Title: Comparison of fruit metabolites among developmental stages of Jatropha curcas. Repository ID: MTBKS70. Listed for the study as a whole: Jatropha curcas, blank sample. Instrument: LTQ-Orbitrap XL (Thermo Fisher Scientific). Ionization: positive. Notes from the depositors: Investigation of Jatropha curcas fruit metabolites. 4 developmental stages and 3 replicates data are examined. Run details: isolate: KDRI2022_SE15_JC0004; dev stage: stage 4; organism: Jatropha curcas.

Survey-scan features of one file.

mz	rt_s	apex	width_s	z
931.105	1157	1.3e5	10	1
559.213	1157	1.3e5	8	-
467.082	1159	3.3e5	10	1
287.149	1159	1.7e5	8	-
654.130	1159	1.2e5	8	-
565.155	1159	7.4e4	10	-
437.203	1159	6.3e4	10	-
466.228	1159	5.7e4	10	-
332.149	1161	1.3e5	8	-
545.259	1161	4.4e4	7	-
163.075	1163	2.8e5	9	1
364.656	1163	2.5e5	7	2
131.049	1163	1.3e5	9	-
219.102	1163	6.7e4	7	-
181.086	1163	4.4e4	7	-
145.050	1164	3.7e5	83	-
261.087	1164	9.8e4	9	-
784.101	1164	5.0e4	17	-
991.045	1166	2.0e5	17	1
765.183	1166	1.7e5	8	2
1023.053	1166	1.1e5	15	1
784.045	1166	4.5e4	15	-
783.130	1166	4.5e4	14	-
577.277	1166	4.4e4	7	-
524.521	1168	1.8e5	15	2
516.535	1168	1.4e5	16	2
992.576	1168	1.0e5	14	2
998.148	1168	8.3e4	12	1
977.047	1168	8.3e4	15	1
543.207	1168	7.8e4	8	-
1286.457	1168	7.6e4	14	2
965.069	1168	4.4e4	14	1
975.071	1169	2.8e5	15	1
783.032	1169	1.3e5	12	1
857.973	1169	1.0e5	14	3
508.546	1169	9.6e4	15	2
331.154	1171	2.2e5	10	1
537.048	1171	1.9e5	17	2
783.102	1171	1.1e5	12	-
532.543	1171	9.9e4	16	2
558.254	1171	6.0e4	9	-
235.175	1171	5.6e4	36	-
451.123	1173	4.6e4	7	-
245.186	1174	3.7e5	9	1
227.164	1176	3.2e5	9	1
209.154	1176	1.1e5	9	-
829.074	1176	1.0e5	13	1
565.155	1176	8.6e4	9	-
616.059	1176	7.8e4	11	2
1171.169	1178	5.1e5	11	1
1111.112	1178	3.3e5	11	1
639.083	1178	1.4e5	11	1
799.063	1178	9.5e4	13	-
1133.094	1178	9.1e4	11	1
1149.068	1178	7.4e4	11	1
603.532	1178	7.2e4	11	2
869.329	1178	6.7e4	9	-
910.648	1178	6.2e4	15	3
1222.101	1178	5.2e4	11	1
1093.100	1178	5.1e4	9	1
1170.148	1178	4.9e4	9	-
307.093	1180	1.6e5	9	1
1316.585	1180	8.5e4	7	-
637.104	1180	8.0e4	20	-
1317.086	1180	5.3e4	9	-
1316.837	1180	4.9e4	7	2
432.280	1182	7.0e4	8	-
177.055	1182	6.8e4	9	-
373.128	1182	4.7e4	8	-
955.069	1182	4.4e4	11	-
195.065	1183	4.0e5	8	1
387.201	1183	1.2e5	11	1
400.218	1183	1.1e5	10	-
357.118	1183	8.9e4	8	-
549.254	1183	8.3e4	8	1
374.145	1183	6.8e4	8	-
207.065	1183	5.1e4	10	-
207.138	1183	4.9e4	15	-
225.149	1183	4.6e4	9	-
619.093	1183	4.6e4	28	1
281.138	1185	4.8e5	8	3
1129.122	1185	4.0e5	12	1
225.076	1185	2.4e5	8	-
421.203	1185	1.8e5	8	2
470.184	1185	1.6e5	8	1
625.064	1185	9.7e4	19	2
1189.180	1185	8.4e4	15	1
235.185	1185	6.3e4	59	-
977.111	1187	2.3e5	19	1
331.154	1187	1.6e5	12	1
558.254	1187	1.0e5	10	1
407.227	1187	9.4e4	10	-
245.175	1187	7.7e4	10	-
193.086	1187	5.9e4	10	-
361.165	1187	5.7e4	13	-
1167.078	1187	5.4e4	15	1
1240.112	1187	4.4e4	19	1
604.551	1187	4.4e4	15	2
1151.104	1189	6.6e4	13	1
507.113	1191	8.3e4	9	1
